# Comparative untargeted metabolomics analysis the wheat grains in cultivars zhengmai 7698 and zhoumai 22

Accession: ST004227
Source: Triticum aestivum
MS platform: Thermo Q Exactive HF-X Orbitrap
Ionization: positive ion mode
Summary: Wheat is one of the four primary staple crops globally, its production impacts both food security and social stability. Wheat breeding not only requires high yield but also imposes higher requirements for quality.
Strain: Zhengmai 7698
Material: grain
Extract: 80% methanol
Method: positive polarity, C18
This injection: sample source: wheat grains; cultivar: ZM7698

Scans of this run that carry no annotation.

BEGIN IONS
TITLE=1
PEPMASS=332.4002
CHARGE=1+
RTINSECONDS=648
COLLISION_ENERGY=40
162.9355 56
215.9741 57
247.8263 48
300.9737 100
317.2531 57
END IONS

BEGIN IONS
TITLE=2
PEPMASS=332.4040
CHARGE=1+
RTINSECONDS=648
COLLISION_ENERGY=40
173.8211 90
294.2921 100
300.9795 95
END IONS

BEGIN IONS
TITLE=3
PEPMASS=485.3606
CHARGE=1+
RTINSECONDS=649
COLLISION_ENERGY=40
53.9268 2
53.9301 2
90.9768 1
214.2608 4
300.9695 1
485.3600 100
END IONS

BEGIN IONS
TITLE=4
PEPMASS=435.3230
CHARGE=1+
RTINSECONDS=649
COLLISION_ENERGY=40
300.9637 100
END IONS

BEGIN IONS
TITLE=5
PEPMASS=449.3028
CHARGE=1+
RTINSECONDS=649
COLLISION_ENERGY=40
90.9772 20
188.0434 1
189.0521 4
283.2389 1
300.9351 1
300.9762 4
337.2097 2
381.2975 32
382.2968 3
405.3087 1
449.2964 100
END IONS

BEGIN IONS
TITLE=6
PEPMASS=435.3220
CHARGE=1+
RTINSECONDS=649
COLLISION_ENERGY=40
300.9529 100
END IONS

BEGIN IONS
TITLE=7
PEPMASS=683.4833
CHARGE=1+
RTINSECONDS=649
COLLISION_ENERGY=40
69.9180 5
90.9771 12
252.1130 6
274.1197 6
281.7731 6
300.9447 13
300.9872 10
615.4968 100
616.4998 13
END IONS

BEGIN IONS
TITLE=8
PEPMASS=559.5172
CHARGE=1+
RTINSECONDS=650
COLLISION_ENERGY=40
67.0549 1
300.9650 1
559.5173 100
END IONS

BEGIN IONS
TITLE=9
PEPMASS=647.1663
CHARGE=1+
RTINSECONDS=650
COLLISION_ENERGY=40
71.9259 100
71.9311 81
300.9717 62
END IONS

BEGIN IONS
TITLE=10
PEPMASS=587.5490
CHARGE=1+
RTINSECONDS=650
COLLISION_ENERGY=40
57.0707 1
67.0548 1
90.9770 2
226.9509 1
250.0638 1
300.9609 2
315.2279 2
363.1904 1
383.2135 1
419.2545 1
451.2036 1
475.3156 1
531.3754 1
587.5488 100
END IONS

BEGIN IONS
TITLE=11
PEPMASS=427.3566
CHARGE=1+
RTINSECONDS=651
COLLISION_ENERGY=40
55.0550 6
67.0548 6
69.0705 11
79.0549 9
81.0705 19
83.0497 6
83.0861 7
91.0547 4
93.0705 7
95.0860 16
97.0653 85
105.0704 6
107.0858 11
109.0651 93
109.1016 13
119.0856 6
120.9664 4
121.1013 9
123.0805 13
123.1168 5
131.0858 4
133.1013 8
135.1174 6
137.1325 7
145.1012 6
147.1172 6
149.1323 5
155.1436 4
159.1169 7
161.0297 8
161.1324 4
165.0918 4
173.1327 4
271.2062 5
409.3471 13
427.3611 100
END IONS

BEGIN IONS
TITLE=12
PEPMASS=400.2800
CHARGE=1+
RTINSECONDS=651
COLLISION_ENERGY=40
57.0707 5
64.9781 4
90.9771 100
101.8614 2
128.9531 5
135.0038 3
216.0449 18
216.0702 5
285.3571 2
300.9703 6
332.2920 46
333.2956 7
END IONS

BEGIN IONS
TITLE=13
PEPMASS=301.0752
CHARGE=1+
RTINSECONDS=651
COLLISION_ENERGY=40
57.0705 2
95.0860 2
189.0167 4
245.0790 5
270.9766 2
287.0085 2
301.0776 100
END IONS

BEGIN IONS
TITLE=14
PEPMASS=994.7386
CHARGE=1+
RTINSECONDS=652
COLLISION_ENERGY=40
78.9517 8
117.0456 8
240.0782 8
300.9439 29
300.9878 23
311.8867 8
426.8342 8
616.5277 8
685.4360 100
701.0273 8
709.4933 11
END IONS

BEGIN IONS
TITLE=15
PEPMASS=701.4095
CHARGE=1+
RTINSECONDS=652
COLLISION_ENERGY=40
77.9357 3
184.0740 5
300.9497 11
346.7295 2
645.3616 3
701.4038 100
END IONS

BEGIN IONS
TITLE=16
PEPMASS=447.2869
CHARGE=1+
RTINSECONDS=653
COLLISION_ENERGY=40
73.0473 2
81.0704 1
90.9767 1
91.0577 2
106.9505 1
167.0556 1
174.9372 1
187.0365 6
188.0443 8
189.0522 2
226.9518 1
227.0661 1
242.9243 3
243.0988 1
300.9630 2
311.1248 1
361.0240 2
447.2850 100
END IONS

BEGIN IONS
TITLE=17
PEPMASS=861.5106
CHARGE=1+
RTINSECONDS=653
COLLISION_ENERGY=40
81.0703 2
107.0685 1
145.0279 4
177.0556 9
215.7589 15
230.9012 1
239.2569 1
273.0728 2
285.6878 1
300.9665 4
435.1819 1
435.9489 1
667.4503 2
734.9932 1
861.5082 100
END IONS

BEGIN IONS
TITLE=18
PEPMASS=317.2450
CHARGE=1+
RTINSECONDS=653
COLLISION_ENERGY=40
56.9655 3
81.0706 6
83.9109 4
90.9770 7
107.0855 3
108.0769 3
139.0376 4
249.9155 5
285.0589 5
299.1617 5
300.9445 7
300.9853 8
313.2038 4
317.2454 100
END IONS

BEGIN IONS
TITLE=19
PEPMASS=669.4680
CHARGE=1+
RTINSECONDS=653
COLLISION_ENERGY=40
81.0701 2
95.0855 2
130.8234 1
146.8594 1
225.0349 2
267.9332 1
300.9496 3
317.2083 1
339.1522 4
411.4386 1
411.9302 1
467.0952 1
541.1218 1
669.4653 100
END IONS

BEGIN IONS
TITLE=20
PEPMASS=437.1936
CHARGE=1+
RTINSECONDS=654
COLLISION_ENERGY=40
81.0705 1
90.9772 4
110.0222 1
124.9372 1
144.8636 1
145.1731 1
214.1909 1
214.2444 2
217.8635 1
217.8853 3
217.9052 1
217.9191 1
247.8769 1
300.9751 1
301.2113 7
302.2125 1
303.1215 1
369.1978 2
437.1914 100
END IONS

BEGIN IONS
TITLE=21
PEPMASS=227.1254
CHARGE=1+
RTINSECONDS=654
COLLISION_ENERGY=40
90.9769 100
158.9640 18
227.1223 3
END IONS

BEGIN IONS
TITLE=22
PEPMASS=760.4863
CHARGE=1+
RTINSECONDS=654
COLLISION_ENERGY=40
60.0815 3
86.0969 20
124.9376 29
124.9999 17
142.9480 7
184.0733 100
185.0771 4
198.9740 2
430.2101 3
437.2037 76
438.2075 5
455.2147 2
760.4791 43
END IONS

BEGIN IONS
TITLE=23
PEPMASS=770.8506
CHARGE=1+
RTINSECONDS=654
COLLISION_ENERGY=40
57.0706 3
60.0813 3
67.0549 3
86.0970 24
90.9769 5
95.0855 2
125.0000 16
158.9645 4
184.0734 100
185.0768 3
226.9518 5
300.9692 7
313.2718 3
362.9240 3
430.9124 2
433.2318 4
434.2360 3
458.2351 2
711.1948 2
END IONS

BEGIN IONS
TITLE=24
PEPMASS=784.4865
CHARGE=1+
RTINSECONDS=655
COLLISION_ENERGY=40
60.0815 4
86.0969 20
124.9376 28
125.0000 18
142.9481 8
167.9797 11
176.9923 3
184.0733 100
185.0767 4
185.9905 4
198.9745 2
300.9459 2
325.2119 3
439.2214 3
461.2040 8
504.2474 2
784.4808 32
END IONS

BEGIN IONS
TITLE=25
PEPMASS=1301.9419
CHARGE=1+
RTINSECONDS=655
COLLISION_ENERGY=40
300.9629 7
639.4956 47
640.4984 5
685.4355 100
686.4368 14
710.1423 2
END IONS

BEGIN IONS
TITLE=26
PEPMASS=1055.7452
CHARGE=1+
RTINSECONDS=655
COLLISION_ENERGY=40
124.9381 6
162.1198 5
167.9793 9
251.1758 4
294.0794 5
300.9524 37
300.9947 8
387.1441 4
393.2972 39
439.2195 6
461.2041 8
467.9118 5
532.4639 5
685.4354 100
686.4384 8
709.7806 8
784.4871 48
1055.7561 10
END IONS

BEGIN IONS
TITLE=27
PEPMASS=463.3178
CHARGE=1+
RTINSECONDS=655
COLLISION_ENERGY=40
139.0754 1
216.1714 2
327.2281 1
445.3634 1
463.3175 100
END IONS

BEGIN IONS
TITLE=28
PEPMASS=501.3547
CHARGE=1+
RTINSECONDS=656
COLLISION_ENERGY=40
90.9772 8
92.9812 1
158.9636 1
160.9680 1
213.7958 11
226.9513 2
228.9555 3
300.9646 3
357.2759 2
375.2869 41
375.3436 1
376.2894 1
501.3611 100
END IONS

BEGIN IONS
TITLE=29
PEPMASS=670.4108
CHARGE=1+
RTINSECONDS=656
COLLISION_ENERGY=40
53.0486 23
59.0710 21
65.0138 23
75.0510 22
81.0703 22
214.1492 23
256.8744 23
300.9512 100
318.2099 26
335.2192 33
337.2336 47
339.1551 60
340.1579 27
369.9138 24
END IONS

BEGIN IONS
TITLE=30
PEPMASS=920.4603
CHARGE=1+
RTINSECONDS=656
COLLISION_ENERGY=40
82.0314 3
100.9312 3
112.0710 3
124.9375 24
142.9478 5
167.9796 20
176.9927 6
185.9908 8
300.9298 5
300.9877 10
325.2106 9
439.2194 12
461.2028 15
504.2433 8
593.1910 4
784.3232 6
784.4851 100
785.4811 6
889.6562 4
END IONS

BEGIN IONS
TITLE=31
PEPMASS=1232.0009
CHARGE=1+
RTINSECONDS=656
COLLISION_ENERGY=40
93.8927 14
158.1424 13
196.9619 14
217.0330 100
227.0634 15
242.2780 14
300.9712 30
615.4948 50
639.4984 89
688.6648 19
959.4064 17
END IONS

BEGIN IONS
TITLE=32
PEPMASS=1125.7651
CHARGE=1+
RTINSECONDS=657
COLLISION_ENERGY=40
99.9310 4
124.9373 6
167.9797 8
300.9580 17
340.2730 4
439.3217 4
463.3202 58
667.3665 5
685.4364 100
686.4380 8
784.4855 8
785.4879 29
853.4758 4
END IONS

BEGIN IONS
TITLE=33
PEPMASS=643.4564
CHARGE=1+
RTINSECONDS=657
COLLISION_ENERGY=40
57.0705 100
67.0546 64
71.0859 56
81.0703 78
95.0859 65
300.9712 84
303.2287 68
331.1869 62
341.3033 44
359.2552 52
END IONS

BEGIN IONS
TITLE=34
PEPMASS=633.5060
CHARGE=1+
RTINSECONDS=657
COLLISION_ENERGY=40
55.0548 1
56.8941 1
67.0546 2
69.0702 2
79.0546 1
81.0703 3
82.0681 1
95.0857 2
109.1014 1
300.9518 3
300.9918 1
321.2405 1
337.2734 2
350.1427 1
416.4910 1
599.5010 2
633.5089 100
END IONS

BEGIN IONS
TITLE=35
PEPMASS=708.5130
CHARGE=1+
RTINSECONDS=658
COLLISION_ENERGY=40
57.0706 35
69.9555 16
184.0743 35
231.2060 16
300.9490 80
327.0778 94
327.3077 15
383.1400 52
439.2056 89
495.2660 96
551.3260 30
596.8663 17
607.3881 86
640.5002 98
663.4516 100
677.4664 21
END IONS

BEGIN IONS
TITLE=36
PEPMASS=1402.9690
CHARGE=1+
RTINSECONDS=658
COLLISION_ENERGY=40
107.0854 2
109.1015 5
121.1014 3
133.1013 3
300.9733 9
306.2802 4
599.5031 100
600.5049 9
740.5274 3
END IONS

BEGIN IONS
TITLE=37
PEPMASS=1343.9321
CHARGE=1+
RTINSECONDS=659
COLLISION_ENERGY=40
95.0491 9
139.9956 11
300.8846 11
300.9424 48
301.0065 30
327.0776 84
328.0825 15
383.1407 39
384.1447 11
439.2031 44
440.2072 28
446.4897 11
495.2654 77
496.2664 42
607.3870 26
608.3978 26
663.4538 89
664.4539 100
665.4506 11
715.1559 16
1343.9474 14
END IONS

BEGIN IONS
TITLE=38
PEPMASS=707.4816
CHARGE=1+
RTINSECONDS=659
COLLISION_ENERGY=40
90.9771 6
103.9317 5
184.0737 7
223.8969 5
229.7602 5
300.9637 76
439.1920 5
453.1923 5
639.4948 46
707.4893 100
END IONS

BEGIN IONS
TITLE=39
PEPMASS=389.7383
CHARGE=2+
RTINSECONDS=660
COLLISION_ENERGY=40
55.0552 2
62.3934 4
67.0549 4
69.0704 4
81.0704 5
95.0857 3
118.9205 3
136.9312 36
154.9417 39
161.9635 3
172.9521 22
179.9730 10
190.9625 2
192.9580 16
194.9739 2
197.9835 11
210.9681 32
215.3783 20
215.9957 5
228.9787 15
249.6193 4
300.9551 5
317.1780 3
319.1943 21
337.2050 17
338.2121 3
357.0684 5
389.7376 3
399.1607 6
455.1873 55
456.1888 11
473.1977 100
474.2009 21
487.2124 9
488.2196 3
496.2150 4
END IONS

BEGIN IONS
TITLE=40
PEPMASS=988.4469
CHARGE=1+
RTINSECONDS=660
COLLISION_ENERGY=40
86.8643 5
124.9371 18
167.9798 19
185.9918 5
210.9114 5
300.9496 34
325.2121 10
439.2210 15
452.4358 5
461.2014 9
504.2437 9
654.6318 5
710.5843 10
784.4861 100
785.4788 7
793.4050 5
905.3099 5
END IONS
